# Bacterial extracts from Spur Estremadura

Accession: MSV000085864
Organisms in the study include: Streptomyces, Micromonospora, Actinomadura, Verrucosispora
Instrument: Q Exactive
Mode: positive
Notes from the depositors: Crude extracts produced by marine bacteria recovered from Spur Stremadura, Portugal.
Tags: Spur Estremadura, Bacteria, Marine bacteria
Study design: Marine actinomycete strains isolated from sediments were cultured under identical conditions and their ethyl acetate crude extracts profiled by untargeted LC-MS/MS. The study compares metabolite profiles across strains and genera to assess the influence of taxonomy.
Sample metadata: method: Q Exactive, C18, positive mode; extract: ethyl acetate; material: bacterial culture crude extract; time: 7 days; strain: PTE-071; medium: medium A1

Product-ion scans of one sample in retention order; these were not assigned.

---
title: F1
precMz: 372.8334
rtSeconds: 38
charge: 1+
mz: [83.9397, 90.9772, 132.1214, 305.2144, 305.2573, 305.2931, 345.9340]
intensity: [3, 100, 3, 5, 10, 11, 3]

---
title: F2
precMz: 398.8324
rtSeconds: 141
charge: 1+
mz: [90.9772, 103.9457, 175.9910, 305.2006, 305.2449, 305.2795, 305.3071, 330.8422]
intensity: [100, 3, 3, 4, 11, 12, 4, 4]

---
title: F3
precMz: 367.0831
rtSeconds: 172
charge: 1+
mz: [211.9880, 223.9887, 227.9824, 239.9828, 241.9986, 255.0066, 256.0491, 267.0058, 282.0296, 283.0007, 285.0166, 286.0251, 297.0534, 298.0624, 300.0401, 303.0638, 312.0406, 325.8700, 326.0558, 343.8793, 344.0665, 367.0832]
intensity: [6, 4, 16, 5, 5, 7, 4, 7, 35, 10, 4, 11, 6, 5, 6, 6, 18, 4, 71, 7, 100, 6]

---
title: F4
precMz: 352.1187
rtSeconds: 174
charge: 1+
mz: [77.0050, 84.9603, 90.9772, 136.0619, 147.8327, 154.8234, 185.0818, 202.1088, 220.1194, 244.9206, 253.9139, 265.0865, 283.0962, 288.0959, 301.1070, 305.2399, 305.2699, 305.2998, 311.0911, 319.1185, 329.1019, 347.1135]
intensity: [3, 26, 4, 29, 3, 3, 3, 4, 67, 3, 3, 6, 28, 3, 76, 6, 9, 6, 22, 15, 100, 17]

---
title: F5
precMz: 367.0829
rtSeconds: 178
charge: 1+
mz: [129.0313, 201.0758, 211.9870, 227.9823, 239.9818, 241.9984, 243.9774, 252.0243, 255.0062, 267.0056, 282.0295, 283.0016, 285.0167, 286.0242, 297.0542, 298.0616, 300.0413, 312.0399, 326.0559, 343.8776, 344.0664, 367.0815]
intensity: [4, 6, 7, 13, 3, 7, 3, 4, 7, 7, 37, 15, 4, 9, 6, 7, 9, 18, 62, 3, 100, 3]

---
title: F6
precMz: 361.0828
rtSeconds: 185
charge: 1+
mz: [110.0716, 123.0793, 124.0871, 221.1386, 281.1056, 282.1148, 305.2602, 305.2913, 361.0838]
intensity: [65, 41, 100, 4, 2, 4, 3, 2, 5]

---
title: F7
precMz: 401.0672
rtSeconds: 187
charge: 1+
mz: [165.9712, 179.9864, 239.9831, 240.9899, 268.9856, 285.0326, 286.0406, 288.0200, 289.0264, 304.0142, 304.0501, 305.2395, 305.2742, 314.0349, 316.0137, 317.0208, 318.0292, 332.0456, 336.0386, 360.0402, 378.0508, 401.0677]
intensity: [7, 8, 6, 11, 6, 5, 23, 11, 14, 9, 12, 7, 8, 100, 34, 8, 29, 32, 6, 79, 99, 6]

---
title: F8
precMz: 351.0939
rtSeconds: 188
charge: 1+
mz: [90.9772, 95.8718, 187.8494, 214.0333, 283.1053, 304.0503, 305.0876, 305.2224, 305.2561, 305.2855]
intensity: [67, 2, 2, 3, 100, 2, 47, 3, 7, 4]

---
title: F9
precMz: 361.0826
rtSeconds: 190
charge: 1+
mz: [110.0716, 123.0793, 124.0871, 221.1396, 249.1333, 281.1071, 282.1144, 361.0819]
intensity: [66, 44, 100, 3, 2, 2, 6, 5]

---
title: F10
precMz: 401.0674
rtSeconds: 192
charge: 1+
mz: [179.9876, 183.9811, 229.9074, 240.9906, 274.0398, 286.0396, 288.0185, 289.0238, 291.0430, 304.0152, 305.1189, 305.1561, 305.1884, 314.0348, 316.0148, 317.0241, 318.0308, 332.0449, 336.0403, 338.0581, 360.0404, 378.0508]
intensity: [6, 6, 7, 11, 6, 23, 10, 9, 7, 7, 11, 21, 12, 94, 25, 7, 25, 34, 7, 6, 82, 100]

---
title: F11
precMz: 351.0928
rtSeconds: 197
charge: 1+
mz: [90.9772, 126.8471, 283.1052, 304.8496, 305.0867, 305.2065, 305.2408, 305.2713]
intensity: [100, 2, 82, 3, 31, 2, 7, 4]

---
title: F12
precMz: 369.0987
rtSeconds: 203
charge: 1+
mz: [90.9772, 153.0663, 154.0737, 210.0091, 226.0038, 228.0192, 252.9908, 253.9983, 272.0093, 282.0650, 295.0246, 305.2401, 328.0718, 346.0833]
intensity: [7, 2, 3, 13, 10, 7, 2, 100, 12, 3, 2, 3, 11, 6]

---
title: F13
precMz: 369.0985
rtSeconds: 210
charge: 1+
mz: [90.9769, 154.0737, 210.0085, 226.0041, 228.0196, 252.0030, 253.9982, 272.0090, 282.0658, 305.2465, 328.0715, 346.0829]
intensity: [7, 3, 12, 8, 7, 2, 100, 13, 2, 3, 8, 4]

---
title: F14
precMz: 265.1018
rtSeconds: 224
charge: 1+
mz: [118.0324, 146.0634, 183.9123, 206.0843, 207.0915, 247.0868]
intensity: [32, 100, 3, 9, 2, 9]

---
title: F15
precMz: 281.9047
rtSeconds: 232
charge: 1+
mz: [90.9772, 130.0652, 153.0660, 199.0243, 214.2492, 217.9290, 241.0831]
intensity: [100, 17, 12, 4, 4, 4, 9]

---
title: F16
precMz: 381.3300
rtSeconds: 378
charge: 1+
mz: [90.9774, 113.0167, 124.9084, 129.0481, 131.0270, 145.0428, 284.1024, 305.1978, 305.2341, 305.2667, 347.2871, 363.3183, 365.2976, 381.3294]
intensity: [1, 1, 1, 13, 3, 14, 1, 1, 4, 2, 2, 8, 4, 100]

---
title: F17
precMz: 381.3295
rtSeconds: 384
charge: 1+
mz: [82.9110, 113.0171, 129.0480, 131.0273, 143.0794, 145.0428, 151.0697, 202.1965, 234.1385, 317.2399, 319.3251, 345.2708, 347.2874, 363.3186, 365.2976, 381.3294]
intensity: [1, 1, 13, 2, 1, 15, 1, 1, 1, 1, 1, 1, 2, 7, 4, 100]

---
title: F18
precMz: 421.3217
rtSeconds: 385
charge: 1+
mz: [85.1017, 86.1050, 87.1084, 90.9771, 127.1479, 149.0233, 150.0267, 151.0282, 167.0342, 168.0375, 376.2026]
intensity: [64, 26, 2, 3, 2, 100, 81, 41, 4, 5, 10]

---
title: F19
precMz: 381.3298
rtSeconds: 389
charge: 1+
mz: [95.0869, 113.0168, 129.0479, 131.0272, 145.0428, 147.0225, 211.8264, 347.2869, 363.3182, 365.2983, 381.3295]
intensity: [1, 1, 11, 2, 14, 1, 1, 2, 8, 3, 100]

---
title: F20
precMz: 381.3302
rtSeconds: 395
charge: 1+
mz: [91.9262, 95.0162, 113.0170, 129.0480, 131.0271, 145.0428, 163.8005, 347.2876, 363.3188, 365.2985, 381.3294]
intensity: [1, 1, 1, 10, 2, 14, 1, 2, 6, 3, 100]

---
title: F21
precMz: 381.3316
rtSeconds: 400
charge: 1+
mz: [129.0481, 129.0560, 131.0274, 145.0426, 147.0225, 302.2185, 340.3583, 347.2889, 363.3194, 365.2976, 381.3295]
intensity: [12, 2, 4, 13, 2, 2, 3, 4, 6, 2, 100]

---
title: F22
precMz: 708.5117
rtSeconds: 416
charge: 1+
mz: [87.0444, 103.1095, 112.8728, 222.8853, 305.1423, 305.1734, 305.2031, 327.0785, 383.1414, 439.2029, 474.1029, 495.2661, 551.3281, 607.2995, 607.3909, 663.4531]
intensity: [3, 3, 3, 4, 4, 8, 8, 8, 30, 54, 3, 100, 58, 5, 59, 50]

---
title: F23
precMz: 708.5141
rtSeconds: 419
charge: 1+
mz: [95.9414, 113.8539, 139.0360, 305.1247, 305.1576, 305.1863, 305.2162, 305.2563, 327.0777, 383.1407, 434.4996, 439.1443, 439.2032, 483.7020, 495.2663, 495.9600, 551.3286, 607.3906, 663.4526]
intensity: [2, 2, 2, 3, 5, 5, 4, 2, 10, 20, 2, 4, 52, 2, 100, 2, 46, 51, 43]

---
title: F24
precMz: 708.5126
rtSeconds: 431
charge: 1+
mz: [98.8572, 121.0630, 159.8519, 200.0256, 289.6841, 327.0783, 383.1404, 393.7983, 439.2023, 495.2656, 551.3271, 607.3903, 663.4536]
intensity: [3, 3, 4, 3, 3, 13, 24, 4, 51, 100, 52, 52, 49]

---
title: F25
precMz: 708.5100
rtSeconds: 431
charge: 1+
mz: [109.0508, 116.8763, 305.1311, 305.1649, 305.1943, 305.2232, 327.0780, 383.1393, 432.9433, 439.2030, 480.3708, 495.2651, 551.3267, 607.3162, 607.3923, 663.4531]
intensity: [4, 4, 8, 11, 10, 6, 9, 28, 4, 55, 4, 100, 55, 6, 58, 47]

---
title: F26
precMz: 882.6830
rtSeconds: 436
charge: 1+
mz: [85.1017, 127.1481, 149.0233, 167.0339, 190.0503, 275.1638, 307.1915, 458.2930]
intensity: [22, 5, 100, 17, 2, 3, 3, 2]

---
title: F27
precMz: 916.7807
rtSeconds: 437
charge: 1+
mz: [85.1016, 121.0425, 127.1482, 141.1641, 149.0233, 155.0704, 167.0339, 189.0155, 281.2104, 307.1893, 329.1714, 330.1761, 447.3477, 469.3287, 470.3321, 542.4577]
intensity: [17, 2, 4, 2, 100, 9, 29, 5, 7, 8, 15, 7, 6, 83, 77, 2]

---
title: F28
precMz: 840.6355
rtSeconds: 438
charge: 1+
mz: [85.1017, 99.1174, 141.1635, 149.0234, 167.0339, 205.0858, 307.1899, 349.2366, 447.3461]
intensity: [12, 2, 4, 100, 23, 3, 6, 3, 3]

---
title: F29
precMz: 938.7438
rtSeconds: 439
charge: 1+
mz: [85.1018, 99.1171, 141.1637, 149.0233, 167.0339, 307.1900, 447.3461]
intensity: [11, 2, 4, 100, 30, 6, 3]

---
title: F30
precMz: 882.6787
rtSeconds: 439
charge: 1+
mz: [85.1017, 149.0233, 167.0340, 307.1897, 419.3137]
intensity: [15, 100, 20, 3, 2]

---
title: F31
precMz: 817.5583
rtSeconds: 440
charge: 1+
mz: [171.0053, 189.0157, 329.1721, 371.2191, 469.3287]
intensity: [3, 5, 13, 54, 100]

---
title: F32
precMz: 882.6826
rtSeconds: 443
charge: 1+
mz: [85.1018, 99.1170, 127.1485, 149.0233, 167.0339, 305.1700, 305.2000, 307.1922, 419.3143, 458.2924]
intensity: [20, 2, 3, 100, 20, 3, 3, 2, 3, 2]

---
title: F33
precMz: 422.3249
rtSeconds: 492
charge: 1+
mz: [85.1017, 86.1050, 87.1082, 127.1484, 128.1516, 149.0233, 150.0266, 151.0282, 152.0310, 167.0337, 168.0372, 169.0387, 170.0416]
intensity: [78, 48, 8, 4, 4, 82, 100, 85, 32, 4, 5, 6, 2]

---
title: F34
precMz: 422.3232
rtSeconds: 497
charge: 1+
mz: [85.1017, 86.1050, 87.1083, 127.1481, 128.1516, 149.0233, 150.0266, 151.0282, 152.0310, 167.0336, 168.0369, 169.0388]
intensity: [70, 42, 8, 4, 4, 85, 100, 93, 31, 2, 3, 4]

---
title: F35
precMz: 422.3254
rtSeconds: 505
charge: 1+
mz: [85.1017, 86.1050, 87.1083, 127.1477, 149.0233, 150.0267, 151.0282, 152.0311, 169.0386]
intensity: [36, 22, 5, 2, 83, 100, 91, 30, 3]

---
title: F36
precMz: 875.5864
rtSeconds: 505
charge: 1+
mz: [193.9128, 305.1789, 305.2067, 441.2971, 442.3007, 443.3034, 455.3136, 456.3155, 457.2693, 457.3159, 462.1726, 506.6600, 574.6005, 597.8618, 726.1617]
intensity: [5, 9, 10, 18, 22, 19, 17, 30, 100, 9, 6, 5, 6, 5, 5]

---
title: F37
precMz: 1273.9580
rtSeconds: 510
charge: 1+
mz: [85.1017, 127.1483, 149.0233, 150.0266, 275.1639, 276.1674, 293.1746, 419.3153, 420.3185]
intensity: [17, 5, 100, 10, 8, 2, 2, 7, 3]
